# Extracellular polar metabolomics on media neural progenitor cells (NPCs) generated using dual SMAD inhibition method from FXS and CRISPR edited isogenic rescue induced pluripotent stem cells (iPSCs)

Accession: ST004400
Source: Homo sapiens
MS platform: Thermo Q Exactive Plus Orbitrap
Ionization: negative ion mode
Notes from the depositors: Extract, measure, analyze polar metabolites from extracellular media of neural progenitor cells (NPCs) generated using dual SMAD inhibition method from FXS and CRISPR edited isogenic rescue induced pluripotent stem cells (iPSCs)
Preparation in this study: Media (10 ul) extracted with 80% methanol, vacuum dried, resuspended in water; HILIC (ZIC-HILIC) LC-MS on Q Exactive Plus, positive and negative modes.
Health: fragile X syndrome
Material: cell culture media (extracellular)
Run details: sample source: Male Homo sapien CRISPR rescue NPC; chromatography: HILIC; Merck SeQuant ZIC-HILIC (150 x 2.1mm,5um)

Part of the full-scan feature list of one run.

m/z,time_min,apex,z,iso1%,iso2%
251.057,5.26,7.9e4,-,-,-
313.931,5.28,5.1e5,-,-,-
132.090,5.28,1.6e5,-,-,-
182.081,5.28,1.1e5,-,-,-
193.061,5.28,1.0e5,-,-,-
208.061,5.28,1.0e5,-,-,-
155.082,5.28,9.7e4,-,-,-
158.035,5.28,9.3e4,-,-,-
117.054,5.28,9.2e4,-,-,-
191.082,5.28,7.9e4,-,-,-
314.931,5.29,8.0e4,-,-,-
235.953,5.30,5.3e5,-,-,-
130.081,5.30,2.1e5,-,-,-
185.082,5.30,2.0e5,-,-,-
138.030,5.30,1.3e5,-,-,-
205.072,5.30,1.2e5,-,-,-
144.037,5.30,1.2e5,-,-,-
96.055,5.30,1.0e5,-,-,-
153.029,5.30,9.6e4,-,-,-
220.061,5.30,8.1e4,-,-,-
74.992,5.30,7.9e4,-,-,-
322.069,5.31,3.8e5,1,7,-
89.026,5.33,7.0e5,-,-,-
89.015,5.33,2.2e5,-,-,-
121.028,5.33,2.1e5,-,-,-
203.093,5.33,1.6e5,-,-,-
131.083,5.33,1.3e5,-,-,-
227.068,5.33,1.0e5,-,-,-
404.105,5.33,9.9e4,-,-,-
161.035,5.33,8.8e4,-,-,-
284.027,5.33,7.3e4,-,-,-
489.034,5.33,3.6e5,1,21,16
199.108,5.35,1.6e5,-,-,-
329.085,5.35,1.5e5,-,-,-
133.045,5.35,1.3e5,-,-,-
134.057,5.35,1.3e5,-,-,-
134.061,5.35,1.1e5,-,-,-
205.050,5.35,9.6e4,-,-,-
155.045,5.35,8.7e4,-,-,-
419.043,5.35,8.6e4,-,-,-
549.014,5.36,1.6e5,-,-,-
115.002,5.38,7.7e5,-,-,-
118.021,5.38,1.6e5,-,-,-
195.077,5.38,1.3e5,-,-,-
140.071,5.38,1.2e5,-,-,-
165.018,5.38,1.2e5,-,-,-
219.077,5.38,1.1e5,-,-,-
111.044,5.38,1.1e5,-,-,-
134.035,5.40,7.5e5,-,-,-
79.954,5.40,5.5e5,-,-,-
134.041,5.40,4.2e5,-,-,-
108.019,5.40,3.9e5,-,-,-
97.039,5.40,2.3e5,-,-,-
119.024,5.40,2.3e5,-,-,-
132.037,5.40,2.2e5,-,-,-
188.057,5.40,1.9e5,-,-,-
134.096,5.40,1.5e5,-,-,-
96.055,5.40,1.5e5,-,-,-
190.050,5.40,1.4e5,-,-,-
171.138,5.40,1.4e5,-,-,-
185.092,5.40,1.4e5,-,-,-
338.043,5.40,1.3e5,-,-,-
185.045,5.40,1.3e5,-,-,-
191.057,5.40,1.1e5,-,-,-
128.071,5.40,1.0e5,-,-,-
81.033,5.40,9.7e4,-,-,-
151.039,5.42,2.2e5,-,-,-
141.066,5.42,1.4e5,-,-,-
125.071,5.42,9.8e4,-,-,-
237.205,5.47,5.8e5,-,-,-
136.039,5.47,2.2e5,-,-,-
167.034,5.47,1.8e5,-,-,-
579.208,5.47,2.9e5,-,-,-
323.098,5.49,1.3e5,-,-,-
448.180,5.50,5.7e5,1,31,-
238.106,5.50,2.7e5,-,-,-
134.051,5.52,3.6e5,-,-,-
130.050,5.52,2.8e5,-,-,-
499.168,5.52,3.0e5,-,-,-
131.037,5.54,5.2e5,-,-,-
193.065,5.54,4.9e5,-,-,-
78.965,5.54,3.1e5,-,-,-
136.005,5.56,4.6e5,-,-,-
241.091,5.59,3.5e5,-,-,-
475.522,5.59,2.0e5,-,-,-
127.039,5.61,7.4e5,-,-,-
951.391,5.61,5.7e5,-,-,-
240.084,5.61,4.7e5,-,-,-
714.294,5.63,4.6e5,-,-,-
135.944,5.63,3.3e5,-,-,-
241.086,5.63,2.9e5,-,-,-
118.798,5.63,2.9e5,-,-,-
81.950,5.63,2.3e5,-,-,-
93.970,5.66,5.5e5,-,-,-
504.189,5.66,3.5e5,-,-,-
474.856,5.66,2.4e5,-,-,-
475.145,5.68,3.6e5,-,-,-
97.180,5.68,3.5e5,-,-,-
238.107,5.69,5.0e5,-,-,-
237.041,5.70,3.4e5,-,-,-
